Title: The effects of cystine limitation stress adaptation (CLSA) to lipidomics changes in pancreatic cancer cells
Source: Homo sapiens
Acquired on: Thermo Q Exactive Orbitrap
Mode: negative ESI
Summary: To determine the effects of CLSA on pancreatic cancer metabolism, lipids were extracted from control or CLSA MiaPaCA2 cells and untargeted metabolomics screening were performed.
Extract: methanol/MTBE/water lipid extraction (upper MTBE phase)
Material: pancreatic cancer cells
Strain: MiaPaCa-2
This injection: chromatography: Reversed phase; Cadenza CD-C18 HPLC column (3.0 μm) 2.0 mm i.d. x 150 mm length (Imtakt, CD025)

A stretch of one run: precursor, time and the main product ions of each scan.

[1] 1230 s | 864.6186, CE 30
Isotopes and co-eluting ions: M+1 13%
"peak_mz","Rel. Int."
"78.959","9"
"152.997","10"
"168.044","3"
"227.772","4"
"229.196","14"
"281.249","4"
"283.243","56"
"283.264","5"
"303.234","3"
"327.233","100"
"328.237","5"
"357.280","9"
"476.352","16"
"494.362","49"

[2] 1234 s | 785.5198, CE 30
"peak_mz","Rel. Int."
"54.970","4"
"82.086","4"
"98.933","5"
"127.024","4"
"147.037","4"
"157.890","4"
"246.782","4"
"253.913","5"
"255.233","53"
"256.237","34"
"281.249","100"
"282.252","82"
"481.353","5"

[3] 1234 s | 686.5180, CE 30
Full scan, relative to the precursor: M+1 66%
"peak_mz","Rel. Int."
"241.218","5"
"253.217","9"
"255.233","6"
"267.233","100"
"281.249","28"
"436.284","7"

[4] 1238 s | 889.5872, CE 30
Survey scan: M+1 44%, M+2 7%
"peak_mz","Rel. Int."
"78.959","17"
"96.971","4"
"152.997","35"
"223.002","22"
"241.012","86"
"259.022","10"
"281.249","100"
"297.038","12"
"309.280","98"
"417.242","17"
"445.274","12"
"579.294","15"
"607.328","10"
"889.586","28"

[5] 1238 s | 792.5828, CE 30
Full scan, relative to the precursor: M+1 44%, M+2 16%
"peak_mz","Rel. Int."
"78.959","2"
"140.013","3"
"168.044","4"
"241.218","3"
"255.233","70"
"256.237","3"
"269.249","100"
"270.252","3"
"283.265","29"
"285.259","4"
"329.249","36"
"480.310","5"

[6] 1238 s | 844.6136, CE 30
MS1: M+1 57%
"peak_mz","Rel. Int."
"168.044","4"
"224.070","4"
"269.249","3"
"281.249","100"
"282.252","4"
"295.265","46"
"296.267","3"
"331.265","5"
"520.342","3"

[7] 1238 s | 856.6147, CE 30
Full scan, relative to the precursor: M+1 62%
"peak_mz","Rel. Int."
"168.044","6"
"255.233","95"
"279.233","27"
"281.249","47"
"305.249","7"
"307.265","24"
"309.281","21"
"333.280","100"
"409.099","4"
"474.467","3"
"578.433","3"
"591.472","3"
"612.121","3"
"775.888","3"

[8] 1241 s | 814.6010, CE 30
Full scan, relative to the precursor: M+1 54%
"peak_mz","Rel. Int."
"78.959","11"
"152.997","23"
"253.217","2"
"281.249","86"
"305.249","100"
"309.280","31"
"337.312","5"
"445.274","5"
"448.321","4"
"466.331","10"
"490.330","5"

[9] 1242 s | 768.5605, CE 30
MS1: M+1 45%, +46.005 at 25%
"peak_mz","Rel. Int."
"78.959","2"
"140.013","10"
"196.039","6"
"253.217","5"
"279.233","71"
"280.236","2"
"281.249","100"
"282.252","4"
"283.265","4"
"284.268","3"
"303.234","3"
"304.237","3"
"307.265","70"
"309.280","27"

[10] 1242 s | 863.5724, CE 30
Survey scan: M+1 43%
"peak_mz","Rel. Int."
"78.959","18"
"152.997","39"
"223.002","24"
"241.012","100"
"255.233","40"
"259.022","8"
"281.249","69"
"283.265","77"
"297.038","16"
"309.280","52"
"419.258","18"
"581.311","17"
"607.326","8"
"863.571","29"

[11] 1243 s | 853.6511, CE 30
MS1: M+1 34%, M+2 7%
"peak_mz","Rel. Int."
"78.959","43"
"168.044","100"
"227.764","3"
"257.054","2"
"278.222","2"
"281.249","3"
"331.265","4"
"370.453","2"
"533.406","2"
"558.125","3"
"580.832","2"
"643.882","2"
"793.628","91"
"794.628","12"

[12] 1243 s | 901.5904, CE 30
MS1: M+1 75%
"peak_mz","Rel. Int."
"78.959","13"
"152.997","26"
"223.002","13"
"241.012","83"
"259.022","10"
"283.264","82"
"297.038","11"
"297.280","11"
"305.249","12"
"315.048","4"
"319.265","100"
"419.257","24"
"581.311","14"
"901.587","22"

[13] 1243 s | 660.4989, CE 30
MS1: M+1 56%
"peak_mz","Rel. Int."
"59.917","20"
"60.914","20"
"74.101","21"
"98.026","27"
"174.906","21"
"241.218","100"
"242.186","30"
"255.233","33"
"257.254","23"
"609.012","26"

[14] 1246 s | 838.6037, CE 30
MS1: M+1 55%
"peak_mz","Rel. Int."
"78.959","3"
"152.997","5"
"168.044","2"
"224.070","2"
"259.243","10"
"283.264","6"
"303.233","100"
"304.237","5"
"331.265","3"
"474.335","5"
"492.346","16"

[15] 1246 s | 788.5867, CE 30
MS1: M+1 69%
"peak_mz","Rel. Int."
"78.959","7"
"152.997","15"
"251.202","4"
"255.233","32"
"281.249","100"
"282.253","3"
"283.265","13"
"309.280","10"
"419.259","3"
"446.303","4"
"464.315","7"

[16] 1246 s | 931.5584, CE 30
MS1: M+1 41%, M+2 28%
"peak_mz","Rel. Int."
"152.997","34"
"193.858","12"
"223.002","16"
"227.884","13"
"241.012","99"
"281.249","77"
"283.265","90"
"297.040","11"
"419.257","58"
"474.180","13"
"497.490","11"
"579.340","11"
"581.311","52"
"863.573","100"

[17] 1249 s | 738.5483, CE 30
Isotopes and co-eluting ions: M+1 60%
"peak_mz","Rel. Int."
"259.243","9"
"303.233","100"
"305.248","16"
"434.305","8"
"452.315","15"

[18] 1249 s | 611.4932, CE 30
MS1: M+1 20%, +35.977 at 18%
"peak_mz","Rel. Int."
"190.073","86"
"228.024","82"
"256.958","95"
"409.832","82"
"428.042","100"
"428.216","82"
"524.842","91"
"544.148","89"
"579.417","93"

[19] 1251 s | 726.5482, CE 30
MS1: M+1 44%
"peak_mz","Rel. Int."
"59.014","2"
"71.014","3"
"89.025","2"
"277.218","2"
"305.249","100"
"306.252","8"
"307.255","2"
"420.289","3"
"438.299","9"

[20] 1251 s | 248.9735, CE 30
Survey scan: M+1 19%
"peak_mz","Rel. Int."
"103.921","2"
"204.973","1"
"228.990","1"
"248.973","100"

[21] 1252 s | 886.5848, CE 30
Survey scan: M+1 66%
"peak_mz","Rel. Int."
"112.987","100"
"255.232","3"
"256.235","2"
"302.137","2"
"457.243","2"
"479.358","2"
"625.798","2"
"716.812","2"

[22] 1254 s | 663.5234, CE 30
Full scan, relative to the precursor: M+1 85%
"peak_mz","Rel. Int."
"241.218","100"
"242.221","45"
"314.388","21"
"474.107","21"

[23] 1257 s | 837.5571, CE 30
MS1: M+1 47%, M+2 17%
"peak_mz","Rel. Int."
"78.959","18"
"152.997","32"
"223.002","22"
"241.012","90"
"255.233","89"
"259.023","7"
"283.264","100"
"297.038","12"
"315.049","4"
"391.226","5"
"419.257","31"
"581.311","21"
"599.320","5"
"837.557","23"

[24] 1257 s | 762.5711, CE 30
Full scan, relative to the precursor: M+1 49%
"peak_mz","Rel. Int."
"227.202","3"
"255.233","100"
"256.236","2"
"446.305","2"
"464.315","6"

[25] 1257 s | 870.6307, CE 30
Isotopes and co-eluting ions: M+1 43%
"peak_mz","Rel. Int."
"168.044","7"
"267.233","8"
"279.233","27"
"281.249","100"
"293.249","16"
"295.265","47"
"307.265","44"
"309.280","10"
"313.343","5"
"313.716","5"
"321.280","51"
"323.296","5"
"496.201","5"
"576.748","5"

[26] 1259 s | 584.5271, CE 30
"peak_mz","Rel. Int."
"52.081","75"
"61.072","77"
"152.201","74"
"152.964","80"
"161.066","77"
"234.214","100"
"254.094","86"
"513.075","89"
"573.973","86"

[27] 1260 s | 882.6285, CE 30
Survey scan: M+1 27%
"peak_mz","Rel. Int."
"227.805","10"
"239.831","8"
"255.233","51"
"281.808","7"
"283.265","32"
"331.264","78"
"359.296","100"
"421.682","7"
"572.918","8"
"634.841","7"
"804.290","7"

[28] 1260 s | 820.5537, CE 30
"peak_mz","Rel. Int."
"255.233","24"
"256.237","16"
"267.233","21"
"268.237","17"
"269.249","23"
"270.252","24"
"281.249","100"
"282.252","74"
"283.254","20"
"295.265","23"
"296.268","21"
"331.265","92"
"359.295","11"
"438.300","12"

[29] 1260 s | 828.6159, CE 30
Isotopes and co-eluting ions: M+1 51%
"peak_mz","Rel. Int."
"131.068","6"
"149.914","5"
"151.194","5"
"216.921","6"
"234.936","6"
"281.248","7"
"283.265","6"
"284.268","10"
"305.249","100"
"319.265","86"
"378.107","6"
"466.331","9"
"550.212","6"
"564.899","7"

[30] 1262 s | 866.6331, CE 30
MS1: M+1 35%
"peak_mz","Rel. Int."
"78.959","5"
"152.997","3"
"285.259","10"
"329.249","100"
"330.253","5"
"331.265","3"
"357.280","14"
"405.278","2"
"476.352","3"
"494.362","17"

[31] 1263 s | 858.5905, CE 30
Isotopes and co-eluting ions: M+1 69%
"peak_mz","Rel. Int."
"112.987","100"
"305.248","2"

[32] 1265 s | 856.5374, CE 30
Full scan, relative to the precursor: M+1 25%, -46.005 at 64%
"peak_mz","Rel. Int."
"78.959","20"
"112.987","6"
"152.997","36"
"168.044","12"
"281.249","19"
"283.264","69"
"305.249","100"
"346.258","6"
"390.889","5"
"397.904","5"
"419.258","21"
"546.281","8"
"701.032","6"
"796.648","8"

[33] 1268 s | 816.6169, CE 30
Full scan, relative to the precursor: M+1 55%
"peak_mz","Rel. Int."
"255.233","3"
"281.249","100"
"282.252","3"
"474.336","3"
"492.346","8"

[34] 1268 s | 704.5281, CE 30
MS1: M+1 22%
"peak_mz","Rel. Int."
"56.020","4"
"71.089","8"
"72.895","4"
"102.002","4"
"106.055","4"
"167.037","5"
"208.953","4"
"241.217","30"
"253.784","4"
"255.233","60"
"260.745","4"
"269.249","100"
"609.950","5"
"655.088","5"

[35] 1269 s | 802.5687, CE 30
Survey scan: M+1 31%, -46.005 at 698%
"peak_mz","Rel. Int."
"78.959","23"
"152.997","44"
"269.791","3"
"281.249","43"
"283.264","100"
"307.265","4"
"329.249","5"
"419.258","17"
"426.790","3"
"437.268","6"
"506.660","3"
"684.609","3"
"686.293","3"
"761.895","2"

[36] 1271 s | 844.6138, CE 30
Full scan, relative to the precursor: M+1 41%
"peak_mz","Rel. Int."
"138.879","7"
"168.044","16"
"255.233","60"
"267.233","9"
"269.249","31"
"281.249","100"
"282.252","9"
"283.265","51"
"293.249","87"
"295.265","61"
"307.265","66"
"308.268","29"
"321.280","69"
"329.249","16"

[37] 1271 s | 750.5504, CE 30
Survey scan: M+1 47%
"peak_mz","Rel. Int."
"59.014","2"
"78.959","3"
"140.013","4"
"196.039","5"
"205.197","3"
"255.233","3"
"259.243","10"
"303.233","100"
"304.236","3"
"446.305","6"
"464.315","16"

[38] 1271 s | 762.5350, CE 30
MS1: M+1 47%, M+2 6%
"peak_mz","Rel. Int."
"78.959","23"
"96.971","3"
"152.997","48"
"255.233","100"
"283.264","92"
"391.225","4"
"419.257","19"
"437.268","12"
"446.305","2"
"464.316","4"

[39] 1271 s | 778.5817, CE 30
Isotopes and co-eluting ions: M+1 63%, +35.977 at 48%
"peak_mz","Rel. Int."
"78.959","3"
"140.013","4"
"168.044","6"
"255.233","4"
"313.291","3"
"329.249","13"
"330.253","4"
"331.265","12"
"357.280","100"
"358.284","2"
"420.288","7"
"438.299","11"
"718.598","5"

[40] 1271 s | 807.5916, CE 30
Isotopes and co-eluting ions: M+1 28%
"peak_mz","Rel. Int."
"57.972","3"
"61.988","100"
"255.233","3"
"259.284","4"
"303.233","4"
"309.042","3"
"357.751","4"
"489.715","3"
"582.687","4"
"648.112","3"
"649.720","3"
"700.494","4"

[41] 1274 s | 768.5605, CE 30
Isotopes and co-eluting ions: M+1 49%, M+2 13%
"peak_mz","Rel. Int."
"140.013","5"
"196.039","4"
"283.264","40"
"305.249","100"
"306.252","3"
"480.310","2"

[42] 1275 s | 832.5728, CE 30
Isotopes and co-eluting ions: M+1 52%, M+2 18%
"peak_mz","Rel. Int."
"87.009","3"
"112.987","100"
"255.233","11"
"269.248","11"
"281.249","7"
"283.265","2"
"295.264","3"
"309.280","3"

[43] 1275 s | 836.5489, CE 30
"peak_mz","Rel. Int."
"119.065","3"
"141.895","3"
"152.996","4"
"249.173","3"
"281.249","8"
"283.265","41"
"305.249","100"
"311.166","3"
"530.020","3"
"598.630","4"
"711.949","4"
"766.049","3"

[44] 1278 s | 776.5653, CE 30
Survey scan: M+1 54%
"peak_mz","Rel. Int."
"59.014","2"
"78.959","4"
"140.013","5"
"196.039","4"
"267.270","3"
"285.259","11"
"329.249","100"
"330.252","4"
"446.305","7"
"464.315","16"

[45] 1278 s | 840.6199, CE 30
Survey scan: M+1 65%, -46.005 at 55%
"peak_mz","Rel. Int."
"78.959","6"
"123.962","5"
"152.997","8"
"227.800","6"
"283.266","6"
"303.233","100"
"333.280","39"
"414.823","6"
"426.804","6"
"494.362","13"
"590.532","6"
"672.474","5"
"799.349","6"
"838.033","6"

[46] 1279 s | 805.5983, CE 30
"peak_mz","Rel. Int."
"225.238","11"
"255.233","62"
"281.249","84"
"282.252","47"
"285.259","14"
"297.280","13"
"329.249","100"
"330.253","27"
"347.015","11"
"357.277","13"
"364.326","12"
"375.075","12"
"546.726","12"
"568.552","12"

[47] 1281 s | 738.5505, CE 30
"peak_mz","Rel. Int."
"59.014","9"
"59.039","9"
"89.052","9"
"108.060","8"
"143.998","9"
"264.097","9"
"264.789","9"
"305.248","100"
"319.264","75"
"421.052","9"
"569.582","9"
"606.087","11"
"636.456","9"
"700.168","9"

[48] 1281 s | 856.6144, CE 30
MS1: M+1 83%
"peak_mz","Rel. Int."
"78.959","3"
"155.994","2"
"168.044","3"
"283.265","44"
"302.153","2"
"305.249","100"
"306.252","3"
"508.340","4"
"591.143","2"
"618.666","2"
"670.247","2"
"776.432","2"

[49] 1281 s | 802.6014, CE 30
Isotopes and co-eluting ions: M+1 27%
"peak_mz","Rel. Int."
"78.959","5"
"128.890","2"
"152.997","4"
"165.840","2"
"242.239","2"
"242.253","3"
"281.249","100"
"282.253","3"
"283.264","10"
"297.281","5"
"396.957","2"
"478.331","6"
"567.554","2"
"719.871","3"

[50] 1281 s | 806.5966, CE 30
"peak_mz","Rel. Int."
"61.988","14"
"87.009","36"
"209.951","9"
"227.835","10"
"233.137","10"
"255.233","55"
"269.249","13"
"283.264","14"
"297.280","49"
"329.250","100"
"546.856","10"
"709.499","13"

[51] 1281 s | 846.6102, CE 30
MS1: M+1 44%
"peak_mz","Rel. Int."
"109.072","5"
"227.793","6"
"251.851","5"
"276.054","4"
"279.233","8"
"281.249","100"
"385.311","18"
"405.371","5"
"441.013","4"
"475.133","4"
"533.746","5"
"731.817","5"

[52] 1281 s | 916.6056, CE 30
"peak_mz","Rel. Int."
"78.959","19"
"112.987","62"
"227.805","21"
"241.012","100"
"283.265","66"
"284.268","24"
"327.321","18"
"333.280","30"
"334.283","38"
"335.281","20"
"419.257","22"
"636.760","20"
"653.127","16"
"916.605","27"

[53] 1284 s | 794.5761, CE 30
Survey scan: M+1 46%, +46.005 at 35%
"peak_mz","Rel. Int."
"75.009","7"
"75.059","4"
"140.013","7"
"213.968","4"
"227.742","6"
"281.249","24"
"283.264","36"
"328.348","4"
"331.264","100"
"333.280","7"
"370.092","4"
"561.496","4"
"590.693","4"
"744.127","4"

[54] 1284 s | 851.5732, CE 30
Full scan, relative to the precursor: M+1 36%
"peak_mz","Rel. Int."
"152.997","20"
"230.743","13"
"241.012","51"
"255.234","20"
"269.249","100"
"283.265","90"
"395.971","18"
"419.258","19"
"509.216","15"
"559.908","16"
"566.239","16"
"759.000","18"
"851.569","32"

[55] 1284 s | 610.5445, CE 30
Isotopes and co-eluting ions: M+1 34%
"peak_mz","Rel. Int."
"57.891","100"
"89.022","73"
"147.067","82"
"218.784","92"
"287.696","82"
"304.877","96"
"321.221","74"
"324.362","71"
"348.727","78"
"496.054","78"
"496.404","79"
"516.593","81"
"523.171","79"
"537.643","86"

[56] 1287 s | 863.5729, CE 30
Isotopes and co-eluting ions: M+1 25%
"peak_mz","Rel. Int."
"78.960","8"
"152.997","8"
"196.816","7"
"241.012","52"
"281.249","100"
"282.253","8"
"283.264","55"
"361.342","7"
"419.256","12"
"474.294","8"
"581.310","8"
"809.401","8"
"854.787","9"
"863.570","14"

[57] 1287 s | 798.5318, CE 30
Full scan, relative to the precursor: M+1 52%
"peak_mz","Rel. Int."
"140.013","2"
"196.039","3"
"267.233","43"
"269.249","27"
"281.249","100"
"282.252","4"
"283.264","12"
"295.264","4"
"309.280","10"
"625.555","2"

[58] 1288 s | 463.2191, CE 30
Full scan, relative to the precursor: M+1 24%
"peak_mz","Rel. Int."
"69.081","31"
"69.083","100"
"133.896","14"
"190.203","15"
"231.796","15"
"306.831","15"
"313.046","13"
"326.174","13"

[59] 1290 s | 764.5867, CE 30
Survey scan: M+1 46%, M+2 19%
"peak_mz","Rel. Int."
"255.233","100"
"331.265","3"
"448.321","3"
"466.331","6"

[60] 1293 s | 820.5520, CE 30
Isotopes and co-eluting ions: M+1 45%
"peak_mz","Rel. Int."
"259.243","11"
"280.236","2"
"281.248","3"
"303.233","100"
"448.320","2"
"466.330","17"
